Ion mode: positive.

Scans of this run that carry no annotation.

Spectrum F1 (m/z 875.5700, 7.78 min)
89.060,1 103.038,1 131.072,1 133.085,1 215.123,1 309.278,2 311.294,7 312.302,2 594.995,1 861.559,1 870.975,1 871.588,3 872.530,1 872.620,3 873.548,2 873.600,2 873.769,1 875.571,100

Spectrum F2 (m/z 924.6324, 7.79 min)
311.294,2 639.359,2 920.605,2 921.590,2 922.007,2 924.633,100

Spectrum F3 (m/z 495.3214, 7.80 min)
89.060,3 95.084,2 133.086,6 177.076,2 179.002,2 215.131,2 249.037,3 275.061,2 285.283,2 293.067,2 311.295,9 312.301,5 381.288,3 453.335,6 492.317,4 492.823,2 493.355,3 495.322,100

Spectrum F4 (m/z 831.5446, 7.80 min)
103.077,1 133.084,1 143.073,1 307.262,1 309.276,1 310.281,1 311.295,6 312.297,2 313.299,1 827.497,1 827.572,1 828.024,1 828.490,1 828.571,1 829.017,1 829.524,2 829.583,2 831.544,100

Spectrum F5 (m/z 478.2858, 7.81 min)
95.085,4 109.102,6 138.034,6 147.036,5 182.060,6 202.999,4 205.015,9 226.083,6 235.092,4 247.030,4 249.036,10 283.262,7 295.064,6 311.294,25 419.363,7 463.392,5 470.184,6 478.287,100

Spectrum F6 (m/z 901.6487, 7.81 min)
89.059,7 133.086,4 177.112,5 184.074,2 219.120,2 221.139,3 311.295,100 312.298,23 313.302,3 443.371,2 487.399,3 863.478,3 867.509,2 897.560,4 897.601,4 898.599,4 899.570,7 901.645,25

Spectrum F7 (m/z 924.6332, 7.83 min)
309.276,2 311.295,2 312.299,2 639.355,3 920.594,3 920.677,1 921.595,3 921.632,4 922.001,2 922.612,1 924.633,100

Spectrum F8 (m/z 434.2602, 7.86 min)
85.101,14 93.073,6 133.108,6 138.032,7 147.034,6 178.999,9 182.056,23 203.897,6 205.018,12 249.042,7 267.267,19 283.264,8 293.068,23 311.297,63 312.299,16 381.113,7 425.158,9 434.258,100

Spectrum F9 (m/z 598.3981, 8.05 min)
85.103,2 89.058,4 133.084,3 147.101,2 165.094,2 174.108,2 177.110,2 210.117,2 249.036,2 254.143,3 311.298,2 439.349,2 565.396,3 587.406,2 595.375,5 595.920,4 596.413,5 598.398,100

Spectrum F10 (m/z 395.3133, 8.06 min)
103.077,2 115.964,2 130.122,2 137.127,2 143.086,5 145.101,2 153.098,2 159.118,4 160.112,2 222.224,2 229.041,2 248.159,2 275.275,2 361.238,2 393.208,2 393.295,3 393.345,3 395.312,100

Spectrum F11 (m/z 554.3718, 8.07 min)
89.058,4 133.087,1 134.087,1 144.079,2 197.154,1 227.128,1 254.145,2 417.741,1 419.236,2 543.379,4 543.885,2 551.391,6 551.628,4 551.837,1 551.893,2 552.389,6 552.640,2 554.372,100

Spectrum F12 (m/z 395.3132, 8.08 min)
81.065,4 94.071,7 99.037,6 132.857,5 139.115,6 157.099,8 169.111,4 173.133,7 209.012,6 213.006,5 221.230,5 223.100,5 319.088,6 381.367,5 393.229,5 393.300,7 393.344,7 395.312,100

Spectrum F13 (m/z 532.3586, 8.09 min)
89.059,6 133.085,2 144.077,2 166.092,2 177.116,3 210.120,2 227.130,2 254.142,1 276.154,2 395.224,3 395.730,2 511.411,2 521.366,2 529.319,2 529.394,11 529.883,4 530.374,4 532.359,100

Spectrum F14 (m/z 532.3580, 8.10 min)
87.042,2 115.073,1 117.090,2 133.085,5 144.077,2 166.091,2 188.102,3 227.130,1 244.946,1 320.178,1 395.730,2 521.361,2 525.287,1 529.359,2 529.401,8 529.872,3 530.350,2 532.358,100

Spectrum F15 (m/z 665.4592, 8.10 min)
89.061,9 147.103,5 184.073,20 199.130,14 211.098,5 227.120,9 309.281,7 311.295,16 409.218,12 505.346,5 509.404,5 651.490,5 662.363,6 662.415,9 662.911,5 663.451,23 663.479,25 665.459,100

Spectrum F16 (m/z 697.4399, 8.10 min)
125.093,8 161.134,7 199.131,18 200.135,9 309.281,14 310.282,7 311.288,12 312.296,7 313.267,7 401.224,7 441.254,7 567.382,7 694.455,19 694.939,9 694.996,7 695.414,12 695.467,50 697.444,100

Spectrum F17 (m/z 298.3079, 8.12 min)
79.053,3 113.963,4 115.965,3 131.973,2 150.066,3 173.025,3 200.151,2 213.041,4 245.226,2 257.144,2 261.057,2 265.177,6 279.229,3 282.286,3 283.183,2 284.072,3 295.066,3 298.310,100

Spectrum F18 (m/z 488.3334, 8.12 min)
89.061,3 102.066,2 109.096,3 111.071,2 117.089,2 124.082,3 133.085,4 155.102,3 232.126,3 235.132,3 257.100,2 274.176,3 336.752,2 477.325,3 477.843,3 485.361,3 486.380,2 488.332,100

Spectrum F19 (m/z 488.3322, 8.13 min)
103.074,2 133.088,3 144.076,2 163.115,2 177.110,3 188.104,3 189.089,2 195.134,2 221.135,3 233.113,2 235.130,6 292.034,2 292.222,2 351.206,2 389.228,2 479.492,2 486.402,2 488.334,100

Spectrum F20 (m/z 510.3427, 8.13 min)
85.097,4 119.086,6 133.085,8 203.107,4 207.016,6 211.100,4 224.956,4 237.116,5 237.150,5 243.202,6 249.042,6 356.075,4 372.125,5 467.346,5 469.033,4 507.362,4 508.578,7 510.346,100

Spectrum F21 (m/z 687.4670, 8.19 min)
87.041,5 149.134,6 161.097,5 215.127,5 227.134,8 415.240,6 429.251,5 433.220,5 485.345,6 668.476,7 675.923,8 683.470,8 684.468,27 684.544,7 685.437,23 685.571,4 685.940,23 687.464,100

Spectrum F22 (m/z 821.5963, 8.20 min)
117.090,1 185.142,1 199.131,1 283.259,1 309.272,1 379.273,1 514.780,1 535.440,1 730.422,1 817.516,4 817.623,2 818.011,2 818.503,4 818.632,1 819.017,3 819.547,5 820.020,5 821.598,100

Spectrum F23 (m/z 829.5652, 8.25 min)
147.116,2 215.126,2 283.261,3 309.283,2 311.294,3 325.068,2 429.371,3 430.371,2 825.545,7 825.603,4 826.015,4 826.522,11 826.623,3 827.023,4 827.534,7 827.572,6 828.020,2 829.566,100

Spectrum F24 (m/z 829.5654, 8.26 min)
183.103,3 239.147,3 309.276,11 311.292,7 321.238,3 539.280,2 825.532,5 825.587,4 826.044,2 826.523,17 826.646,4 827.018,8 827.525,11 827.563,9 827.676,3 828.017,3 828.059,3 829.565,100

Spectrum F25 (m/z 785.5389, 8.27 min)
115.068,2 185.081,2 199.131,2 215.123,2 233.168,2 311.297,6 624.556,4 625.566,2 759.439,2 781.505,3 781.987,2 782.524,5 782.592,4 782.995,5 783.508,9 783.796,2 784.006,4 785.539,100

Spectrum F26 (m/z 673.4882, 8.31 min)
137.134,4 215.118,6 215.144,4 237.150,4 241.153,5 244.033,4 309.274,4 311.293,9 331.139,4 359.211,4 665.427,4 669.936,12 670.443,7 670.501,6 671.469,14 671.518,24 671.931,8 673.484,100

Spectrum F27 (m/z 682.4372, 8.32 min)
133.089,18 171.139,24 184.079,17 195.173,10 227.132,14 231.079,10 283.261,14 309.279,29 314.212,10 387.221,12 567.399,11 678.492,11 678.938,11 679.473,100 679.956,25 680.478,42 680.651,9 682.438,72

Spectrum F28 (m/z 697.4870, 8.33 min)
101.098,3 149.097,3 167.117,2 175.132,2 199.132,2 215.131,3 283.263,3 296.116,2 311.295,4 459.282,3 491.799,2 693.518,3 693.929,4 694.448,8 695.447,9 695.508,9 695.935,4 697.485,100

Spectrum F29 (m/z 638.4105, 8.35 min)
95.087,11 172.139,6 173.097,6 177.120,8 210.117,11 221.139,8 283.262,8 284.271,7 307.208,8 379.200,7 423.359,7 523.378,7 621.476,8 634.473,11 635.442,32 636.423,20 636.477,12 638.405,100

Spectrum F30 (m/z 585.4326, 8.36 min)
183.139,2 199.130,2 283.266,2 319.137,2 319.698,2 359.253,2 400.197,2 407.365,2 552.446,2 558.011,2 581.830,2 582.391,5 582.901,2 583.268,2 583.388,5 583.424,5 583.451,5 585.433,100
